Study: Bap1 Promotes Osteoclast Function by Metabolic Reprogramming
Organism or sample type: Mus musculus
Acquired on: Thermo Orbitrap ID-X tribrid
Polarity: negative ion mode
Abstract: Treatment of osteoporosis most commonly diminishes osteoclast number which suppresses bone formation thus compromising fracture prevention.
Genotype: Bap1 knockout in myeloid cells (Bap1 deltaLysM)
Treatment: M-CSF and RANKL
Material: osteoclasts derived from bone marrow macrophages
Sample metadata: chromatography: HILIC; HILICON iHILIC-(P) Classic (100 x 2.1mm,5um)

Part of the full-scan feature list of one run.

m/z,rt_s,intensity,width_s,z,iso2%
123.902,11,2.1e4,13,-,-
121.029,11,1.7e4,15,-,-
93.035,11,1.1e4,8,-,-
137.024,11,8.5e3,6,-,-
125.900,11,8.0e3,6,-,-
85.004,11,7.6e3,19,-,-
270.813,11,6.3e3,8,-,-
125.899,11,5.8e3,13,-,-
142.051,11,5.7e3,40,-,-
103.015,11,5.5e3,9,-,-
82.030,11,5.0e3,38,-,-
100.040,11,4.8e3,38,-,-
103.004,11,4.8e3,9,-,-
113.024,11,3.6e3,38,-,-
164.035,11,2.8e3,38,-,-
127.897,11,2.7e3,11,-,-
115.004,11,2.7e3,6,-,-
108.045,11,2.6e3,9,-,-
140.035,11,2.6e3,8,-,-
107.050,11,2.5e3,27,-,-
71.014,11,2.4e3,36,-,-
108.057,11,2.3e3,6,-,-
126.056,11,2.0e3,25,-,-
138.020,11,1.9e3,38,-,-
126.020,11,1.8e3,36,-,-
165.067,11,1.7e3,34,-,-
159.031,11,1.7e3,17,-,-
128.072,11,1.6e3,36,-,-
132.020,11,1.6e3,34,-,-
145.041,11,1.5e3,36,-,-
141.067,11,1.5e3,36,-,-
138.056,11,1.5e3,21,-,-
168.066,11,1.4e3,32,-,-
141.019,11,1.3e3,27,-,-
156.057,11,1.3e3,34,-,-
153.067,11,1.2e3,36,-,-
160.051,11,1.2e3,29,-,-
99.028,11,1.2e3,36,-,-
126.905,13,2.6e4,25,-,-
74.025,13,2.2e4,89,-,-
92.022,13,8.8e3,11,-,-
88.004,13,8.5e3,40,-,-
87.045,13,7.4e3,8,-,-
82.041,13,7.2e3,40,-,-
146.926,13,6.2e3,15,-,-
129.019,13,5.7e3,40,-,-
91.040,13,5.6e3,38,-,-
93.019,13,4.5e3,38,-,-
212.835,13,3.6e3,9,-,-
74.991,13,3.6e3,17,-,-
125.024,13,3.0e3,38,-,-
115.076,13,3.0e3,17,-,-
148.924,13,2.4e3,17,-,-
158.082,13,2.3e3,38,-,-
111.045,13,2.1e3,38,-,-
273.135,13,1.9e3,32,-,-
91.024,13,1.9e3,8,-,-
129.092,13,1.8e3,36,-,-
135.050,13,1.6e3,11,-,-
111.009,13,1.6e3,17,-,-
154.051,13,1.5e3,36,-,-
203.869,13,1.4e3,9,-,-
94.001,13,1.4e3,17,-,-
312.823,13,1.4e3,32,-,-
174.986,13,1.2e3,23,-,-
167.071,13,1.2e3,32,-,-
141.092,13,1.2e3,36,-,-
116.934,15,3.0e4,17,-,-
154.947,15,2.2e4,9,-,-
97.041,15,8.2e3,40,-,-
131.035,15,3.3e3,38,-,-
187.061,15,1.6e3,34,-,-
518.850,15,1.3e3,21,-,-
125.097,15,1.3e3,13,-,-
95.980,17,3.6e4,13,-,-
117.929,17,1.2e4,32,-,-
298.914,17,3.3e3,34,-,-
144.067,17,2.5e3,36,-,-
139.051,17,2.3e3,36,-,-
270.102,17,1.7e3,34,-,-
117.046,17,1.7e3,34,-,-
203.092,17,1.7e3,32,-,-
77.970,17,1.5e3,31,-,-
97.030,17,1.5e3,34,-,-
137.061,17,1.4e3,34,-,-
133.992,17,1.1e3,32,-,-
99.926,19,1.7e4,21,-,-
87.009,19,1.3e4,13,-,-
235.954,19,8.2e3,36,-,-
150.056,19,3.0e3,38,-,-
259.921,19,2.6e3,32,-,-
119.035,19,2.4e3,36,-,-
136.077,19,2.3e3,38,-,-
129.039,19,1.7e3,36,-,-
185.155,19,1.7e3,34,-,-
216.854,19,1.1e3,29,-,-
99.020,21,2.1e4,15,-,-
135.971,21,5.2e3,36,-,-
118.927,21,2.8e3,36,-,-
87.020,21,2.1e3,27,-,-
112.004,21,2.0e3,36,-,-
178.062,21,1.6e3,36,-,-
172.098,21,1.5e3,36,-,-
136.892,21,1.2e3,21,-,-
165.041,21,1.1e3,36,-,-
154.947,22,2.7e4,11,-,-
272.883,22,2.4e4,34,-,-
130.087,22,1.6e4,23,-,-
130.051,22,4.8e3,30,-,-
173.957,22,2.6e3,32,-,-
101.036,22,2.6e3,38,-,-
118.030,22,2.1e3,36,-,-
194.940,22,2.0e3,34,-,-
120.067,22,1.9e3,38,-,-
280.903,22,1.9e3,32,-,-
215.056,22,1.9e3,21,-,-
133.066,22,1.3e3,34,-,-
220.147,22,1.2e3,13,-,-
170.997,24,7.9e3,36,-,-
232.925,24,5.6e3,34,-,-
215.093,24,3.0e3,36,-,-
277.931,24,2.6e3,34,-,-
440.871,24,2.4e3,29,-,-
87.004,24,2.4e3,36,-,-
113.055,24,1.7e3,38,-,-
160.061,24,1.6e3,34,-,-
154.026,24,1.4e3,32,-,-
184.098,24,1.3e3,36,-,-
441.872,24,1.3e3,13,-,-
327.309,24,1.2e3,8,-,-
144.057,26,1.9e3,38,-,-
184.061,26,1.5e3,27,-,-
227.093,26,1.2e3,27,-,-
172.958,30,2.8e4,36,-,-
336.898,30,1.6e4,31,1,-
273.883,30,4.8e3,34,-,-
335.902,30,4.1e3,25,-,-
380.905,30,3.0e3,23,-,-
143.071,30,2.9e3,36,-,-
112.999,30,2.6e3,38,-,-
358.880,30,2.5e3,34,-,-
156.041,30,2.4e3,38,-,-
274.881,30,2.3e3,25,-,-
350.861,30,2.3e3,10,-,-
156.066,30,2.2e3,36,-,-
176.895,30,1.7e3,32,-,-
134.061,30,1.5e3,32,-,-
133.051,30,1.3e3,36,-,-
379.910,30,1.2e3,25,-,-
107.036,30,1.2e3,25,-,-
139.076,30,1.2e3,34,-,-
470.009,30,1.2e3,29,-,-
339.927,30,1.1e3,29,-,-
195.906,32,1.6e4,36,1,-
116.934,32,1.6e4,15,-,-
87.009,32,1.5e4,13,-,-
167.058,32,4.5e3,38,-,-
275.935,32,4.0e3,34,-,-
168.050,32,3.6e3,36,-,-
257.925,32,3.6e3,34,-,-
197.958,32,2.8e3,36,-,-
396.866,32,2.4e3,29,-,-
94.985,32,2.1e3,15,-,-
196.903,32,2.1e3,32,-,-
229.072,32,1.9e3,34,-,-
157.052,32,1.8e3,30,-,-
316.890,32,1.8e3,31,-,-
199.954,32,1.3e3,32,-,-
243.161,32,1.3e3,27,-,-
297.917,32,1.2e3,21,-,-
439.874,34,1.6e3,29,-,-
439.878,34,1.5e3,23,-,-
147.030,36,4.0e3,25,-,-
154.947,38,3.0e4,21,-,-
198.954,38,1.1e4,38,-,-
208.935,38,4.9e3,32,-,-
114.934,38,4.7e3,38,-,-
335.902,38,3.9e3,10,-,-
140.986,38,3.4e3,34,-,-
237.092,38,2.2e3,29,-,-
302.928,38,2.1e3,32,-,-
585.346,38,2.1e3,32,1,-
379.908,38,1.6e3,31,-,-
94.013,38,1.3e3,34,-,-
276.932,40,1.7e4,36,-,-
258.921,40,1.4e4,36,-,-
102.020,40,5.6e3,38,-,-
192.911,40,5.2e3,34,-,-
440.874,40,3.7e3,32,-,-
380.906,40,2.8e3,10,-,-
338.895,40,2.3e3,32,-,-
210.932,40,2.1e3,32,-,-
94.984,40,2.0e3,13,-,-
278.928,40,1.6e3,17,-,-
238.128,40,1.5e3,32,-,-
94.984,40,1.5e3,13,-,-
260.918,40,1.4e3,25,-,-
99.009,40,1.3e3,11,-,-
136.991,40,1.3e3,29,-,-
134.973,40,1.3e3,32,-,-
95.050,40,1.2e3,32,-,-
95.025,42,6.1e3,13,-,-
155.947,42,2.6e3,34,-,-
172.063,42,2.4e3,34,-,-
585.339,42,1.9e3,34,1,-
115.030,42,1.6e3,34,-,-
414.876,42,1.3e3,10,-,-
131.091,42,1.2e3,36,-,-
131.071,42,1.2e3,17,-,-
142.041,44,2.2e3,11,-,-
151.051,44,2.1e3,38,-,-
253.087,44,1.5e3,27,-,-
118.051,45,4.3e3,38,-,-
83.025,47,3.6e4,62,-,-
124.040,47,6.5e3,40,-,-
102.056,47,5.9e3,40,-,-
116.025,47,5.3e3,38,-,-
272.120,49,1.5e4,7,-,-
140.025,49,1.4e4,12,-,-
587.346,51,3.3e4,7,-,-
769.501,51,2.9e4,7,-,-
249.150,51,2.7e4,8,-,-
144.020,51,2.4e4,10,-,-
130.041,51,2.0e4,8,-,-
237.125,51,1.9e4,39,-,-
824.546,51,1.6e4,8,-,-
839.486,51,1.6e4,8,-,-
155.036,51,1.6e4,14,-,-
93.001,51,1.4e4,51,-,-
158.036,51,1.2e4,10,-,-
101.024,51,1.1e4,43,-,-
833.515,52,3.6e4,8,-,-
235.170,52,3.5e4,8,-,-
267.160,52,3.4e4,7,-,-
209.155,52,3.4e4,8,-,-
384.257,52,3.2e4,8,-,-
832.514,52,3.1e4,7,-,-
771.515,52,3.1e4,12,-,-
313.238,52,3.0e4,8,-,-
295.228,52,2.9e4,7,-,-
70.817,52,2.8e4,7,-,-
220.147,52,2.5e4,5,-,-
636.277,52,2.5e4,5,-,-
806.497,52,2.4e4,8,-,-
70.816,52,2.3e4,8,-,-
870.533,52,2.0e4,8,-,-
319.228,52,1.8e4,8,-,-
250.145,52,1.6e4,17,-,-
94.982,52,1.6e4,13,-,-
115.051,52,1.4e4,28,-,-
131.036,52,1.2e4,9,-,-
119.025,54,3.2e4,10,-,-
285.207,54,2.8e4,8,-,-
187.134,54,2.6e4,13,-,-
243.124,54,2.6e4,12,-,-
241.181,54,2.5e4,8,-,-
301.238,54,2.4e4,7,-,-
130.087,54,2.2e4,61,-,-
243.197,54,2.2e4,8,-,-
215.129,54,2.0e4,17,-,-
227.165,54,1.9e4,15,-,-
229.145,54,1.9e4,10,-,-
315.254,54,1.9e4,13,-,-
133.041,54,1.3e4,15,-,-
315.181,54,1.2e4,13,-,-
351.219,54,1.0e4,8,-,-
201.077,54,8.7e3,34,-,-
156.001,54,7.5e3,14,-,-
155.108,56,3.0e4,8,-,-
197.155,56,3.0e4,7,-,-
299.202,56,3.0e4,5,-,-
201.113,56,2.8e4,13,-,-
213.150,56,2.6e4,13,-,-
199.134,56,2.1e4,13,-,-
259.119,56,1.5e4,20,-,-
215.165,56,1.4e4,8,-,-
134.895,56,1.1e4,17,-,-
229.108,56,9.5e3,12,-,-
227.129,57,3.6e4,8,-,-
303.138,57,3.1e4,7,-,-
169.123,57,2.8e4,7,-,-
183.139,57,2.3e4,7,-,-
92.025,57,2.2e4,20,-,-
199.061,57,1.7e4,17,-,-
213.113,57,1.6e4,13,-,-
201.150,57,1.6e4,8,-,-
241.108,57,1.1e4,7,-,-
404.150,57,1.0e4,12,-,-
187.098,59,3.6e4,13,-,-
185.118,59,3.3e4,13,-,-
199.098,59,1.9e4,13,-,-
342.134,59,1.7e4,7,-,-
175.098,59,1.6e4,5,-,-
148.040,59,1.3e4,35,-,-
228.045,59,1.3e4,7,-,-
99.926,59,1.2e4,12,-,-
197.118,59,1.1e4,20,-,-
154.087,59,9.7e3,22,-,-
183.103,61,3.7e4,8,-,-
762.513,61,2.6e4,17,-,-
173.082,61,1.7e4,15,-,-
93.035,61,1.7e4,7,-,-
127.076,61,6.9e3,15,-,-
225.113,61,5.9e3,15,-,-
738.510,62,3.5e4,7,1,-
282.067,62,2.9e4,7,-,-
740.326,62,2.9e4,7,-,-
790.541,62,2.9e4,7,-,-
135.971,62,2.8e4,7,-,-
710.313,62,2.7e4,7,-,-
228.161,62,2.6e4,7,-,-
128.072,62,2.5e4,5,-,-
165.056,62,2.5e4,7,-,-
684.261,62,2.4e4,7,-,-
156.014,62,2.0e4,8,-,-
216.045,62,1.8e4,7,-,-
682.281,62,1.7e4,7,-,-
485.069,62,1.7e4,7,-,-
776.554,62,1.4e4,7,-,-
122.036,62,1.2e4,7,-,-
146.926,62,1.2e4,8,-,-
742.541,62,1.1e4,7,-,-
127.015,62,1.0e4,18,-,-
789.530,62,1.0e4,7,-,-
110.025,62,8.5e3,29,-,-
175.061,62,7.2e3,25,-,-
164.072,62,6.8e3,29,-,-
169.087,64,3.4e4,10,-,-
329.047,64,3.1e4,5,-,-
305.179,64,2.9e4,5,-,-
285.222,64,2.9e4,7,-,-
400.306,64,2.7e4,7,-,-
201.017,64,2.6e4,5,-,-
655.420,64,2.3e4,7,-,-
591.392,64,2.3e4,7,-,-
172.098,64,2.2e4,7,-,-
384.312,64,2.0e4,8,-,-
239.060,64,2.0e4,10,-,-
223.028,64,1.9e4,10,-,-
125.900,64,1.7e4,8,-,-
585.342,64,1.7e4,10,-,-
738.347,64,1.6e4,7,-,-
245.140,64,1.6e4,17,-,-
313.078,64,1.4e4,8,-,-
218.986,64,1.4e4,7,-,-
196.984,64,1.4e4,7,-,-
401.241,64,1.3e4,10,-,-
206.082,64,1.2e4,12,-,-
113.061,64,1.2e4,30,-,-
184.098,64,1.2e4,12,-,-
125.899,64,1.2e4,10,-,-
177.056,64,1.0e4,7,-,-
161.082,64,8.5e3,22,-,-
371.230,64,7.1e3,8,-,-
126.031,64,4.8e3,36,-,-
181.087,64,4.7e3,12,-,-
375.275,66,3.6e4,7,-,-
123.902,66,3.4e4,12,-,-
143.071,66,3.1e4,13,-,-
214.145,66,3.1e4,7,-,-
159.066,66,3.0e4,10,-,-
552.274,66,2.6e4,7,1,-
185.082,66,2.4e4,17,-,-
247.171,66,2.2e4,7,-,-
133.066,66,1.7e4,7,-,-
211.134,66,1.7e4,8,-,-
213.168,66,1.7e4,5,-,-
262.579,66,1.6e4,7,-,-
171.066,66,1.3e4,25,-,-
215.093,66,1.2e4,30,-,-
526.166,66,1.1e4,7,-,-
217.108,66,1.0e4,30,-,-
395.244,66,9.8e3,7,-,-
91.040,66,7.9e3,37,-,-
530.290,66,7.5e3,10,-,-
97.066,66,6.5e3,29,-,-
171.121,68,3.2e4,7,-,-
840.540,68,2.7e4,8,1,-
197.097,68,2.5e4,7,-,-
114.020,68,2.3e4,8,-,-
163.113,68,2.2e4,7,-,-
854.588,68,1.8e4,7,-,-
506.289,68,1.8e4,7,-,-
193.087,68,1.7e4,13,-,-
526.258,68,1.6e4,7,-,-
202.029,68,1.6e4,12,-,-
243.160,68,1.5e4,12,-,-
157.051,68,1.5e4,15,-,-
96.009,68,1.2e4,27,-,-
816.538,68,1.1e4,8,-,-
357.214,68,1.1e4,8,-,-
806.558,68,1.1e4,10,-,-
892.574,68,9.4e3,10,-,-
261.134,68,9.0e3,15,-,-
840.574,68,8.8e3,8,-,-
124.040,68,8.5e3,39,-,-
170.072,68,7.3e3,7,-,-
814.522,68,6.3e3,10,-,-
843.554,69,2.9e4,12,-,-
321.086,69,2.8e4,7,-,-
